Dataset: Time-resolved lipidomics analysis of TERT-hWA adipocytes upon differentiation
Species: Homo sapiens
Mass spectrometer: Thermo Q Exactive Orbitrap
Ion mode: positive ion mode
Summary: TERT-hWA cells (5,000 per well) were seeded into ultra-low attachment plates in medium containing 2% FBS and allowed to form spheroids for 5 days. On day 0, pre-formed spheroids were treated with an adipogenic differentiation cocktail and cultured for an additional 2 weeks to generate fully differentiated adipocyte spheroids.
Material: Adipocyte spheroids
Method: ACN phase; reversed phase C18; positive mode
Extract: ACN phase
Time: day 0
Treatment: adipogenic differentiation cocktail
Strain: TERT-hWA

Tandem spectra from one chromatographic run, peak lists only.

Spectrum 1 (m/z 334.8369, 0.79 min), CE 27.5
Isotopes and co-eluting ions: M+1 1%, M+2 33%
strong (>30%): 80.9486 82.9456 90.9773
medium (5-30%): 198.8625 208.8914
weak (<5%): 216.9230

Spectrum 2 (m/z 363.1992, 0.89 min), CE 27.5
strong (>30%): 90.9773 363.1993
medium (5-30%): 158.9643
weak (<5%): 97.0069 172.1333 192.1597 226.9518 251.0472

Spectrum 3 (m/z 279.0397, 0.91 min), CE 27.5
strong (>30%): 149.0236 279.0399
medium (5-30%): 57.0708 80.9486 82.9457 97.0084 191.0706 209.0809
weak (<5%): 90.9773 167.0342 200.1454 261.1601

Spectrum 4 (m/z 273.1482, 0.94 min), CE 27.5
strong (>30%): 74.0972 97.0062 97.0093 181.0889 229.1220 255.1750

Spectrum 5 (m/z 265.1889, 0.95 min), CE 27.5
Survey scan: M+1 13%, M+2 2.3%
strong (>30%): 265.1890
weak (<5%): 80.9486 181.0650 191.1046

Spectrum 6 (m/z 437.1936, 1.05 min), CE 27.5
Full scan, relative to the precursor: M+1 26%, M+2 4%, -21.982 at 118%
strong (>30%): 437.1944
weak (<5%): 303.1207

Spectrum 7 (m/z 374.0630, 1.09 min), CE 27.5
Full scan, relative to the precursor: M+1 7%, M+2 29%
strong (>30%): 80.9486 97.0061 98.9847 174.9925
medium (5-30%): 54.0494 73.9778 82.9455 97.0094 113.8404 140.0772 140.9035 176.9897 187.0982 252.9971

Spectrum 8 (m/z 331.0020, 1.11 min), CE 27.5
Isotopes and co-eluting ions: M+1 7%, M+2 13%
strong (>30%): 98.9847
medium (5-30%): 96.9224 97.0075 159.0419 174.9925 176.9895 314.2231

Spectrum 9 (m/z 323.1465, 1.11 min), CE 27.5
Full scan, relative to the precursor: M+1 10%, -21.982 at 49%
strong (>30%): 80.9485 323.1468
medium (5-30%): 97.0071 251.1259
weak (<5%): 99.0867 127.0531 138.9482 141.8356 180.8953 196.8654 234.9896 317.8396

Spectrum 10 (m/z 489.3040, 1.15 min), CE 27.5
strong (>30%): 74.0972
medium (5-30%): 75.1005 97.0064 119.0859 120.0892

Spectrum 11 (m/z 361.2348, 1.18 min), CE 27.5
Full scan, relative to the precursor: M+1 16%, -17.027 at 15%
strong (>30%): 361.2354
medium (5-30%): 65.9512 129.0187 185.0812
weak (<5%): 57.8990 81.0998 97.0079 148.0759 157.0131 164.9209 240.1027 245.1385 357.4227

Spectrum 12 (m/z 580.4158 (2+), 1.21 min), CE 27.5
strong (>30%): 89.0604 97.0065 131.1070 145.1226 150.0452 154.7904 174.5326 222.8792 280.8379 594.8725 1126.8152
medium (5-30%): 108.3550 109.2148 135.3819 150.2720 151.1446 161.5013 161.6226 163.1528 185.2504 185.7346 189.3503 269.1435 310.8205 340.2621 370.6847 395.1934

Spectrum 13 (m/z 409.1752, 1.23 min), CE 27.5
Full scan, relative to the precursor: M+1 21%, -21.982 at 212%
strong (>30%): 409.1757
weak (<5%): 164.9206

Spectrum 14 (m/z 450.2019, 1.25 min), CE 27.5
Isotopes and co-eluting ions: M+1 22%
strong (>30%): 409.1758
medium (5-30%): 80.9486

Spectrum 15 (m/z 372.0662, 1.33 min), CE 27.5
strong (>30%): 51.0394 70.0513 80.9485 97.0056 97.0086 98.9847 151.8061 167.9986 171.0528 174.9922 190.0615 231.9303 316.9282 326.0699 327.0795

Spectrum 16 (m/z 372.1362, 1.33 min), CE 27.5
strong (>30%): 80.9486 97.0078 98.9848 174.9927 327.0786
medium (5-30%): 118.1021 119.0455 123.1403 138.9063 140.8442 181.7793 197.1086 272.9840 322.3378

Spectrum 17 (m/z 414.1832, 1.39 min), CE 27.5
strong (>30%): 80.9485 82.9457 90.9773 97.0079 164.9207 180.8946 313.1198 327.0787 348.3873 369.0973
medium (5-30%): 52.9046 88.0764 97.0051 158.9655 228.9860 244.2236 311.1373 317.1107

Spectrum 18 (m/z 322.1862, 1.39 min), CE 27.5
strong (>30%): 66.0745 97.0072
medium (5-30%): 57.0707 69.0133 71.0500 73.9596 80.9486 88.1253 89.0605 128.0052 187.0969 210.1020 241.8201 249.0967 287.2008

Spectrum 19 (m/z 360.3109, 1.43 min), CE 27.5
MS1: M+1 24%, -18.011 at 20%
strong (>30%): 97.0074 135.1171 164.9208 224.8763
medium (5-30%): 82.9455 98.9197 123.9177 163.0755 166.9169 183.0161 187.7878 210.2060 303.7806 332.7285 335.9096

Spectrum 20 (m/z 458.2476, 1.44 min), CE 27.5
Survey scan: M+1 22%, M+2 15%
strong (>30%): 80.9485 97.0082 164.9209 222.8792
medium (5-30%): 97.0054 119.0861 179.9544 206.8941 224.8764 348.4207 352.1158

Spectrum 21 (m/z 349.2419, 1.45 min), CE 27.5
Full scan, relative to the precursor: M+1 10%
strong (>30%): 164.9208 222.8795
medium (5-30%): 80.9485 82.9456 96.9224 97.0082 220.9336
weak (<5%): 71.0864 76.0084 291.3507

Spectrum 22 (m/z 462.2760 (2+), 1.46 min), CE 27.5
strong (>30%): 66.4028 119.0860 120.0892
medium (5-30%): 66.4060 80.9486 82.9457 97.0061 97.0091 101.0604 121.0927 135.0806 136.0840 137.0872 147.0651 214.2063 231.0785 278.8941 290.9409 306.8525 311.4076 359.0287 395.1235 399.1938 417.2034 429.0915 471.9746 512.5809 720.8262

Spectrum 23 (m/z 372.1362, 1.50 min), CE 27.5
strong (>30%): 65.9996 97.0077
medium (5-30%): 51.9621 80.9484 82.9457 90.9772 98.9847 119.9186 174.9922 178.1824 200.2006 216.1212 258.2983 264.1517 307.8222 327.0788 369.8853

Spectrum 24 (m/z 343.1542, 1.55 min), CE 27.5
strong (>30%): 80.9486 105.0340 163.0756
medium (5-30%): 90.9774 164.9206 240.2325
weak (<5%): 97.0086

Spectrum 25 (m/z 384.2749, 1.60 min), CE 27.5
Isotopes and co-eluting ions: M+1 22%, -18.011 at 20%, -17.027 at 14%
strong (>30%): 65.9029 97.0071
medium (5-30%): 80.9485 87.9350 91.9706 164.9208 171.9005 185.0452 208.8881 237.1125 337.2436 347.3465

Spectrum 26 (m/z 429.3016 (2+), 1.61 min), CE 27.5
strong (>30%): 66.4045 66.4059 87.0447 89.0604 97.0079 133.0861 164.9210
medium (5-30%): 66.4021 80.9486 121.0653 131.0707 139.9926 165.0915 174.3878 177.1125 224.8761 232.9084 297.2176 371.1628 382.5853 490.5399 510.5308 573.1583 661.3745 663.3846 730.3591 807.3511 818.2020

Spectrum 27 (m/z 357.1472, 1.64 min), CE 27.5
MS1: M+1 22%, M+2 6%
strong (>30%): 357.1474
medium (5-30%): 65.8927 90.9773 97.0088 220.9349
weak (<5%): 51.9546 54.9065 57.0707 65.8909 97.0054 164.9211 175.0158 231.0787 288.9227 301.1073

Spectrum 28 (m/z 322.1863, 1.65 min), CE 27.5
strong (>30%): 67.0825 80.9487 88.9691 97.0068 157.0501 180.8945 185.9685 187.0972 204.1216 211.2324 219.8632 233.1071 238.2747 242.1282

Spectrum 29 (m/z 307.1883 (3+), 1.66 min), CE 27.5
strong (>30%): 164.9208 307.1884
medium (5-30%): 65.8597 90.9772 97.0062 180.8948 220.1778

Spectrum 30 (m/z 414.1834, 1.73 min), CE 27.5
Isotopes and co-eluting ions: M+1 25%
strong (>30%): 80.9485 82.9456 90.9773 96.9324 97.0086 102.0207 102.1284 116.9399 164.9206 220.9345 222.1687 243.2451 285.8901 327.0783 357.1454 369.1250
medium (5-30%): 56.0492 120.0821

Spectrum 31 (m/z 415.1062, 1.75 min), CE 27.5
strong (>30%): 119.0860 357.1474
medium (5-30%): 80.9485 90.9773 220.9345
weak (<5%): 82.9456

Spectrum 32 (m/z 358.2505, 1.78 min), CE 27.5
strong (>30%): 91.0548 149.0236 164.9208 222.8795
medium (5-30%): 57.0709 76.0632 96.9224 97.0061 97.0088 187.1814 209.0819 212.8147 215.0842 232.9087 275.1412 304.0111 313.2874

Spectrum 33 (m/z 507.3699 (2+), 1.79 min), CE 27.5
strong (>30%): 89.0604 133.0862 177.1125
medium (5-30%): 71.0863 85.1020 87.0448 97.0066 101.4784 102.0680 107.0710 131.0708 149.1174 155.0992 178.1152 180.8452 199.1255 221.1382 306.8523 322.4744 371.1634 479.6381 536.1077 584.2631 669.1274 757.9703 816.3232 820.5208 892.3776

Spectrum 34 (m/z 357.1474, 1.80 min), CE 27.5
strong (>30%): 90.9773 220.9349 357.1475
medium (5-30%): 97.0063 97.0093 102.0857 147.8863 164.9204 175.0155 212.2363 231.0782 252.2889 288.9229

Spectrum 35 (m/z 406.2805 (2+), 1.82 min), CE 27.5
strong (>30%): 65.6501 65.6521 97.0063 164.9208 185.0809 222.8788
medium (5-30%): 60.7870 73.0656 80.9484 82.9455 84.6720 90.9775 99.4773 161.1800 164.4398 167.3228 179.2810 210.1114 220.9343 221.7735 259.1548 280.8382 338.5471 413.9117 427.9880 496.7857 553.3770 757.8978

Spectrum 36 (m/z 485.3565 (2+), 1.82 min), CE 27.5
strong (>30%): 89.0603 133.0862 177.1124
medium (5-30%): 71.0863 80.0551 85.1019 87.0447 97.0066 124.0809 149.1176 155.0989 164.9209 199.1257 221.1391 283.1760 357.1480 366.1661 509.5002 533.3189 630.6673
weak (<5%): 90.9771 107.0708 151.8901 262.7540 317.6983 562.9465 624.4531 865.9313

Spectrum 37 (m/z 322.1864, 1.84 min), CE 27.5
strong (>30%): 75.9729 80.9485 97.0066 157.0499 171.9832 187.0968 208.1339
medium (5-30%): 80.9029 149.0971 219.2493 297.1913

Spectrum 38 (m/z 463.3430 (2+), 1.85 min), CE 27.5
strong (>30%): 65.7571 89.0603 133.0862 177.1124
medium (5-30%): 65.7552 71.0863 85.1019 87.0447 97.0071 102.0681 107.0708 124.0812 134.0896 146.0938 149.1174 155.0994 164.9210 175.0971 199.1257 221.1390 360.0275
weak (<5%): 80.0551 136.7664 168.1070 327.2026 576.6243 580.5080 858.9417

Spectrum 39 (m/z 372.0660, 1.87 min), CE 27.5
strong (>30%): 85.0291 90.9773 97.0057 97.0089 98.9848 107.9673 174.9926 269.2673 327.0778
medium (5-30%): 82.8935 225.9230 264.8572 268.2646 273.2198 338.8344 341.8246

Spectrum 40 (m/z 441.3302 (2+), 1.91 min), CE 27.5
strong (>30%): 89.0603 90.9773 133.0862 177.1124
medium (5-30%): 71.0863 85.1019 87.0446 97.0069 107.0707 124.0809 149.1173 155.0993 158.9643 199.1258 221.1384 503.3073
weak (<5%): 80.0551 102.0680 134.0896 146.0938 164.9207 182.2060 226.9522 229.6568 283.1753 459.2823 566.2234 844.8398

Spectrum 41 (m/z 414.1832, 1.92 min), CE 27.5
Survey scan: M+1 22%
strong (>30%): 80.9484 82.9457 90.9772 97.0056 97.0085 102.1284 164.9207 327.0786 369.1250
medium (5-30%): 171.9247

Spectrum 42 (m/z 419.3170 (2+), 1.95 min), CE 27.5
strong (>30%): 66.0058 71.0863 89.0603 133.0862 177.1125
medium (5-30%): 63.2707 66.0039 69.0705 85.1020 87.0447 90.0127 97.0072 107.0711 120.3774 124.0811 134.0895 146.0943 149.1176 155.0992 164.9207 177.1194 221.1387 224.8770 265.1646 296.1833 652.6787 688.5779 789.6726

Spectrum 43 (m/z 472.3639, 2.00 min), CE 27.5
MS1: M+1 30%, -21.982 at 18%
strong (>30%): 51.0210 53.9839 55.0687 71.9325 80.9485 82.9456 97.0059 97.0086 119.0850 129.0793 133.0863 144.1338 278.8930 405.2029

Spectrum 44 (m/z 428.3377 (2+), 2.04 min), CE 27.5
strong (>30%): 65.9950 164.9209
medium (5-30%): 89.0603 90.9772 97.0082 102.3124 133.0861 144.0838 165.0910 165.4074 206.8939 210.0901 214.6823 224.8761 232.9081 263.7185 271.1541 273.0492 292.8640 300.2690 309.2798 343.4453 395.7336 474.3179 527.9789 713.1223 746.2228 768.0714

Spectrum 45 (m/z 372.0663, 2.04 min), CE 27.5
strong (>30%): 90.9772 97.0078 98.9847 269.2671 327.0785
medium (5-30%): 62.9055 185.9968 202.9015 268.8271 275.1654

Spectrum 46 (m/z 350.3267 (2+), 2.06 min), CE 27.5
strong (>30%): 66.4058 89.0603 151.0968 164.9208 224.8765
medium (5-30%): 50.6651 66.4075 71.0864 71.2226 85.1018 90.9772 97.0057 97.0088 104.7663 133.0865 158.8975 177.0880 222.8796 271.2159 304.1695 352.9897 483.4392 515.8608 540.3451 552.2988 554.7715 607.3223 616.3408

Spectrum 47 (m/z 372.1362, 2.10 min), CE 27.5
strong (>30%): 90.9773 97.0089 98.9848 174.9926 269.2677 327.0786
medium (5-30%): 82.9456 144.0566 203.9239 269.7303

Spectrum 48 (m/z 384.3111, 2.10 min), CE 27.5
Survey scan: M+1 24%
strong (>30%): 65.9222 164.9208
medium (5-30%): 55.9169 57.0707 80.9485 97.0057 97.0089 133.0864 180.8948 203.0346 248.8818 260.8164

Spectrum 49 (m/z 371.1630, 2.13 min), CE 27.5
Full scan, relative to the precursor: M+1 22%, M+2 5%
strong (>30%): 371.1632
medium (5-30%): 97.0078 164.9209 268.2640
weak (<5%): 60.9217 66.0219 73.0084 90.9772 147.0654 166.9168 285.0103 291.0455 326.1097 329.0837 329.2127

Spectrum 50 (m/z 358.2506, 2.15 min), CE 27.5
strong (>30%): 91.0549 149.0237 164.9209 222.8793
medium (5-30%): 56.9837 59.0599 69.0676 72.9353 90.9774 97.0057 97.0087 141.8309 159.0211 215.0835 232.9083 275.1413 341.1174

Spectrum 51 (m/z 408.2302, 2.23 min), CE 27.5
strong (>30%): 89.0604 195.1234 251.0471
medium (5-30%): 54.9290 72.0790 80.9484 84.9783 90.9773 97.0079 133.0862 164.9207 222.8788 224.8761 263.8119 273.8159 311.1043 378.4274
